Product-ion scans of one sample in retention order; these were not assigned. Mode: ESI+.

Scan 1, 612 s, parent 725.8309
strong (>30%): 725.830
weak (<5%): 99.080 117.089 186.125 195.803 196.152 234.835 244.172 302.713 305.876 342.217 380.243 438.287 487.328 505.333 679.455 680.476 685.436 686.436 706.142 706.482 718.174 722.477 723.498 723.567 723.852 724.007 724.188 724.255

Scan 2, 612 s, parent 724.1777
strong (>30%): 685.431 720.819 721.161 721.495 721.815
medium (5-30%): 81.031 87.042 108.085 117.093 195.150 206.136 267.176 351.224 409.277 445.282 447.303 505.327 554.366 563.392 677.448 679.470 686.435 706.147 722.161 722.227

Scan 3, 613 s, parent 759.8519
strong (>30%): 740.169 755.853 756.180 759.855
medium (5-30%): 255.097 273.179 490.837 495.311 496.331 497.336 561.369 706.496 706.825 714.723 735.998 740.513 740.848 741.177 741.492 755.003 755.187 755.511 756.033 756.511 756.596 756.796 757.048 757.179 757.528 757.653 757.843 758.042 758.212

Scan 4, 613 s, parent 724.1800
strong (>30%): 685.436 720.821 721.156 721.493 722.475
medium (5-30%): 108.084 117.086 186.125 206.136 233.173 244.166 273.192 429.282 445.276 495.830 505.345 525.343 554.868 686.439 718.165 718.858 721.836 722.193

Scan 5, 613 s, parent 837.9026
strong (>30%): 837.900
medium (5-30%): 101.080 117.088 233.173 305.872 351.739 377.238 380.267 415.933 438.286 452.072 474.142 613.417 690.956 719.481 725.461 726.145 744.566 755.471 789.192 793.414 833.556 833.897 833.964 834.088 834.228 834.565

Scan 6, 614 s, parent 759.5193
strong (>30%): 740.167 740.505 755.515 755.847 759.520
medium (5-30%): 99.076 101.069 175.130 247.831 311.203 351.231 359.235 389.243 503.327 706.155 706.819 735.478 737.518 740.834 741.506 755.184 756.036 756.190 756.528 756.613 756.842 757.235 757.519 757.609 757.850

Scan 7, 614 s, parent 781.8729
strong (>30%): 725.497 725.826 726.157 779.522
medium (5-30%): 143.089 157.125 194.124 281.862 371.236 431.281 431.790 439.132 466.295 476.312 504.333 504.826 582.196 619.385 621.423 625.937 706.487 711.193 724.827 725.163 726.495 726.567 726.822 726.962 727.156 741.516 755.183 778.180 778.528 779.191 779.610 779.849

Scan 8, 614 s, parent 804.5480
strong (>30%): 804.543
medium (5-30%): 177.137 292.187 331.230 352.225 364.235 489.323 541.349 552.353 612.596 679.450 721.327 722.288 725.507 726.490 756.191 765.322 787.164 795.012 800.500 800.564 801.025 802.225 802.552 802.681

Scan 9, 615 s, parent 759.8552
strong (>30%): 759.852
medium (5-30%): 87.043 706.495 740.170 740.504 740.838 741.177 755.512 755.856 756.036 756.188 756.524 757.056 758.201
weak (<5%): 81.033 137.106 331.225 496.830 513.378 706.814 714.974 725.494 735.211 735.533 750.174 756.593 757.562

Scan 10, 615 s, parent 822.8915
strong (>30%): 818.552 818.888 819.225
medium (5-30%): 223.124 277.113 402.245 531.366 583.394 620.407 643.441 686.148 726.160 759.858 769.520 770.524 791.797 803.885 819.557 819.871 820.093 820.231 820.543 820.618 820.775 821.066 821.223

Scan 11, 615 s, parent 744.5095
strong (>30%): 740.506 740.842 741.174
medium (5-30%): 725.836 740.172 741.510 741.845 744.505
weak (<5%): 117.091 648.101 655.940 716.580 725.500 725.797 726.174 726.500 740.250 740.347 741.640 741.801 742.161

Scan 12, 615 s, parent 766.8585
strong (>30%): 81.028 101.093 209.143 257.841 267.181 277.183 313.212 347.195 351.219 353.226 389.245 410.978 467.324 467.811 482.810 512.349 518.355 656.925 685.753 702.458 704.171 706.856 707.172 725.498 725.837 740.144 740.511 740.848 741.171 741.512 744.817 763.508 764.169 764.527 764.657 765.190

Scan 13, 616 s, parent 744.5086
strong (>30%): 740.504 740.842 741.175
medium (5-30%): 725.826 741.511 741.843 744.498
weak (<5%): 305.877 704.244 725.496 726.173 740.171 740.916

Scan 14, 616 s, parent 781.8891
strong (>30%): 725.496 725.835 726.177
medium (5-30%): 87.046 117.086 157.118 189.122 204.157 229.147 273.187 296.864 405.246 432.662 446.283 449.285 525.350 555.369 556.026 612.902 720.611 726.502 727.494 740.505 745.469 755.513 759.847 760.179 760.526 777.558 778.502 778.557 778.597 778.845 779.202 779.527 780.310

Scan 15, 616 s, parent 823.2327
strong (>30%): 818.887 819.226 819.567 823.225
medium (5-30%): 171.064 244.170 332.911 380.241 512.851 709.495 710.338 725.846 736.018 737.513 759.865 764.571 765.211 769.776 773.535 774.196 774.527 803.880 807.225 817.576 819.706 819.889 820.578 821.351 821.569

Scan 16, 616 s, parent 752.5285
strong (>30%): 115.077 186.130 313.199 438.797 489.841 505.340 634.426 663.443 725.503 725.837 726.177 726.495 737.487 738.519 749.504 749.551 749.833 750.174 750.511 750.819
medium (5-30%): 281.853 285.859 311.866 431.289 457.273 467.304 523.833 633.931 680.815 682.773 727.970 749.039

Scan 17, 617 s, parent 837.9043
strong (>30%): 837.904
medium (5-30%): 101.096 173.080 195.152 267.844 273.188 459.319 516.339 651.504 699.992 725.492 725.835 737.530 778.545 779.865 789.206 789.563 811.023 818.220 819.236 828.255 833.575 833.898 834.280 835.582 836.089 836.240

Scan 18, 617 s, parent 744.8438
strong (>30%): 740.841 741.178 741.513 744.845
medium (5-30%): 117.091 244.186 389.249 659.492 725.495 725.828 726.151 726.492 740.502 741.249 741.847
weak (<5%): 165.127 305.206 331.230 381.271 395.238 548.338 662.611 663.638 704.198 742.558

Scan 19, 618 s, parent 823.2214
strong (>30%): 819.222 823.227
medium (5-30%): 97.061 235.161 354.904 372.229 409.776 447.937 487.315 583.410 619.382 725.523 760.527 763.161 768.872 774.181 774.525 775.219 784.562 796.755 803.558 803.877 804.194 804.557 812.530 817.487 818.548 818.942 819.547 820.294 820.575 821.243 821.568

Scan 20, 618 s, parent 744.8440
strong (>30%): 740.843 741.178 741.512 744.841
medium (5-30%): 266.989 431.286 663.935 689.693 703.715 725.496 725.824 726.164 726.822 740.507 741.850 742.176 742.516 743.207
weak (<5%): 115.075 233.164 257.829 286.859 429.282 463.037 715.243 741.030

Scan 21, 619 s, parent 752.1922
strong (>30%): 267.175 670.464 725.510 725.826 726.172 726.499 749.495 749.834 750.193
medium (5-30%): 157.121 215.145 224.145 228.146 306.208 313.197 359.250 379.180 380.249 389.259 403.257 429.286 438.283 489.826 505.340 563.377 605.924 640.440 657.882 663.313 687.690 725.727 727.175 748.564 749.039 749.534 750.000

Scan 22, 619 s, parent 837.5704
strong (>30%): 837.565
medium (5-30%): 173.079 218.161 351.236 357.237 385.234 420.229 421.292 482.343 494.004 529.032 641.459 665.456 688.118 725.488 740.171 780.185 782.008 786.530 789.857 803.574 819.677 833.388 833.589 833.712 834.596 835.595

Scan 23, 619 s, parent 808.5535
strong (>30%): 804.212 804.550 804.883 806.568 808.554
medium (5-30%): 87.046 108.087 157.158 267.176 362.751 371.252 422.039 439.777 459.300 563.369 726.490 726.554 735.495 750.213 755.172 755.219 759.503 759.560 784.529 788.875 797.896 803.890 804.304 804.471 805.210 805.564 806.207 806.788 806.887

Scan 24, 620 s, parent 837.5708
strong (>30%): 837.568
medium (5-30%): 173.078 215.147 231.176 249.154 323.226 350.911 352.924 485.758 487.320 664.414 673.341 725.495 725.830 726.193 744.521 759.520 759.856 789.858 833.226 833.568 833.921 834.234 834.581 835.206 835.587 835.919

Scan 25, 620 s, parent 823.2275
strong (>30%): 823.226
medium (5-30%): 308.979 312.717 387.229 401.166 421.278 487.314 734.539 741.203 744.843 759.510 760.495 762.516 764.856 769.858 774.869 803.523 804.216 818.842 819.228 819.586 819.645 820.062 820.576 821.587
weak (<5%): 737.520

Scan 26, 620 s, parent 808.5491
strong (>30%): 804.213 804.544 808.549
medium (5-30%): 101.076 132.986 175.124 235.163 255.155 302.200 313.886 390.135 505.328 686.132 725.830 755.484 759.856 767.515 775.234 785.679 788.864 789.209 789.534 804.886 804.962 805.214 805.549 805.898 806.062 806.220 806.516 806.571

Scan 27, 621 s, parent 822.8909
strong (>30%): 822.894
medium (5-30%): 291.849 603.914 706.576 725.497 725.807 744.491 759.519 768.834 789.211 804.227 818.552 818.881 819.220 819.578 819.737 820.127 821.199
weak (<5%): 157.102 323.192 340.230 552.368 569.865 779.178 796.366 819.869 820.277 821.359

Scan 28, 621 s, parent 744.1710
strong (>30%): 740.177 740.507 740.841 741.176 744.172
medium (5-30%): 725.492 725.823 726.196 726.503 740.033 741.503 741.828 742.515
weak (<5%): 108.086 259.810 466.819 478.832 488.583 505.336 574.711 716.650 727.685 739.325 740.586 740.642 740.964 741.391 741.887

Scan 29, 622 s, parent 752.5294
strong (>30%): 99.079 157.118 175.132 208.134 223.810 244.165 247.840 248.158 282.182 286.861 305.875 371.769 387.234 409.263 409.771 431.280 437.280 438.295 438.779 460.295 467.306 554.372 605.412 717.657 725.839 726.168 726.486 726.838 748.831 749.516 749.840 750.167 750.247 750.509 750.881
medium (5-30%): 101.096

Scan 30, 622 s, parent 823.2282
strong (>30%): 823.228
medium (5-30%): 360.174 620.439 774.206 795.539 819.240 820.562 821.557
weak (<5%): 126.065 193.008 264.170 301.269 453.297 456.958 546.851 547.338 591.881 725.863 740.171 742.848 744.320 744.428 760.179 769.509 770.196 788.896 803.875
